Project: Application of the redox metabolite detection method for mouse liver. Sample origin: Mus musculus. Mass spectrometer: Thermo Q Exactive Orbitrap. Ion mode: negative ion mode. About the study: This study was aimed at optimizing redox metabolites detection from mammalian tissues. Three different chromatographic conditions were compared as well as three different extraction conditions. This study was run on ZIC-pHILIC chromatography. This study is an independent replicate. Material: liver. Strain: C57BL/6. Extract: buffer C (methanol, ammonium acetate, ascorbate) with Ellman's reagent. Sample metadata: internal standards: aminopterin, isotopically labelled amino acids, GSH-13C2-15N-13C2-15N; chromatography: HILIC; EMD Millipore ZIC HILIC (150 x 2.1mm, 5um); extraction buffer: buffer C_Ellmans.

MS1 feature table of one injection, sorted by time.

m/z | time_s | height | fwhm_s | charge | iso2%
362.994 | 685 | 5.5e4 | 7 | - | -
145.062 | 685 | 5.2e4 | 24 | - | -
168.981 | 685 | 4.7e4 | 13 | - | -
175.017 | 685 | 4.6e4 | 20 | - | -
307.115 | 685 | 4.0e4 | 9 | - | -
122.033 | 685 | 3.7e4 | 44 | - | -
580.048 | 686 | 3.8e4 | 20 | - | -
535.085 | 687 | 9.5e4 | 14 | 2 | -
268.050 | 687 | 8.7e4 | 13 | - | -
666.221 | 687 | 4.3e4 | 16 | - | -
151.077 | 687 | 3.1e4 | 13 | - | -
146.046 | 689 | 2.7e5 | 15 | - | -
190.036 | 689 | 8.9e4 | 15 | - | -
309.088 | 689 | 8.2e4 | 12 | - | -
192.920 | 689 | 6.1e4 | 31 | - | -
122.968 | 689 | 5.5e4 | 35 | - | -
665.217 | 690 | 1.2e5 | 24 | - | -
154.948 | 691 | 5.6e4 | 33 | - | -
321.055 | 691 | 5.3e4 | 11 | - | -
228.932 | 691 | 3.9e4 | 23 | - | -
570.999 | 692 | 1.7e5 | 14 | - | -
286.920 | 693 | 2.4e5 | 155 | 1 | -
426.938 | 693 | 1.8e5 | 7 | 1 | 15
172.958 | 693 | 1.8e5 | 44 | - | -
260.993 | 693 | 1.2e5 | 5 | - | -
504.059 | 693 | 9.8e4 | 14 | - | -
276.987 | 693 | 6.9e4 | 7 | - | -
94.993 | 693 | 5.2e4 | 66 | - | -
175.033 | 693 | 5.0e4 | 9 | - | -
229.987 | 693 | 4.6e4 | 8 | - | -
229.959 | 693 | 4.5e4 | 15 | - | -
321.985 | 693 | 4.5e4 | 5 | - | -
278.999 | 693 | 4.1e4 | 4 | - | -
505.050 | 693 | 4.0e4 | 7 | - | -
232.925 | 693 | 3.6e4 | 16 | - | -
643.120 | 695 | 5.9e4 | 15 | 1 | 12
156.943 | 696 | 1.2e5 | 35 | - | -
224.916 | 696 | 5.4e4 | 18 | - | -
206.950 | 696 | 3.3e4 | 22 | - | -
222.915 | 698 | 7.1e4 | 22 | - | -
158.944 | 698 | 6.8e4 | 28 | - | -
188.940 | 698 | 4.7e4 | 26 | - | -
110.970 | 698 | 4.4e4 | 11 | - | -
116.960 | 698 | 3.9e4 | 61 | - | -
88.988 | 700 | 4.8e5 | 15 | - | -
288.950 | 700 | 1.5e5 | 11 | - | -
288.918 | 700 | 1.3e5 | 83 | 1 | -
210.973 | 700 | 1.2e5 | 13 | - | -
140.978 | 700 | 4.8e4 | 31 | - | -
287.954 | 700 | 3.6e4 | 10 | - | -
96.960 | 702 | 2.4e5 | 7 | - | -
93.035 | 702 | 1.7e5 | 499 | - | -
166.975 | 702 | 8.0e4 | 13 | - | -
270.939 | 702 | 4.8e4 | 12 | - | -
265.020 | 702 | 4.5e4 | 8 | - | -
198.954 | 702 | 4.4e4 | 35 | - | -
380.544 | 702 | 3.5e4 | 14 | - | -
74.994 | 702 | 3.4e4 | 33 | - | -
183.103 | 702 | 3.3e4 | 28 | - | -
588.076 | 704 | 6.8e4 | 13 | 1 | -
112.040 | 704 | 4.0e4 | 24 | - | -
278.034 | 704 | 3.9e4 | 11 | - | -
655.112 | 705 | 1.1e5 | 17 | - | -
677.095 | 707 | 4.6e4 | 15 | - | -
99.045 | 707 | 3.7e4 | 50 | - | -
633.130 | 708 | 4.5e5 | 14 | - | -
261.073 | 708 | 6.3e4 | 12 | - | -
333.066 | 708 | 3.4e4 | 7 | - | -
168.964 | 709 | 1.8e5 | 17 | - | -
649.094 | 709 | 8.8e4 | 14 | 1 | 14
313.004 | 709 | 5.9e4 | 21 | - | -
273.002 | 709 | 5.8e4 | 13 | - | -
635.128 | 709 | 3.8e4 | 15 | 1 | -
247.057 | 710 | 6.4e4 | 12 | - | -
503.055 | 711 | 4.9e5 | 6 | 1 | -
122.991 | 711 | 4.6e5 | 20 | - | -
709.116 | 711 | 2.9e5 | 13 | 1 | 18
306.067 | 711 | 1.9e5 | 12 | 2 | -
275.018 | 711 | 1.8e5 | 18 | - | -
304.061 | 711 | 1.4e5 | 13 | - | -
731.099 | 711 | 1.4e5 | 15 | - | -
634.133 | 711 | 1.2e5 | 13 | - | -
667.067 | 711 | 9.2e4 | 14 | - | -
152.918 | 711 | 6.6e4 | 15 | - | -
272.089 | 711 | 4.9e4 | 11 | - | -
671.078 | 711 | 4.2e4 | 15 | - | -
152.535 | 711 | 4.0e4 | 11 | - | -
229.047 | 711 | 3.9e4 | 9 | - | -
153.092 | 711 | 3.7e4 | 13 | - | -
338.049 | 711 | 3.6e4 | 13 | - | -
669.062 | 711 | 3.6e4 | 13 | 1 | -
747.069 | 711 | 3.4e4 | 13 | - | -
241.145 | 711 | 3.3e4 | 7 | - | -
330.047 | 711 | 3.2e4 | 10 | - | -
333.029 | 712 | 4.6e4 | 10 | - | -
118.942 | 713 | 2.2e5 | 17 | - | -
790.942 | 713 | 1.9e5 | 11 | 1 | -
216.909 | 713 | 1.7e5 | 13 | - | -
396.971 | 713 | 1.3e5 | 13 | - | -
307.989 | 713 | 8.3e4 | 7 | - | -
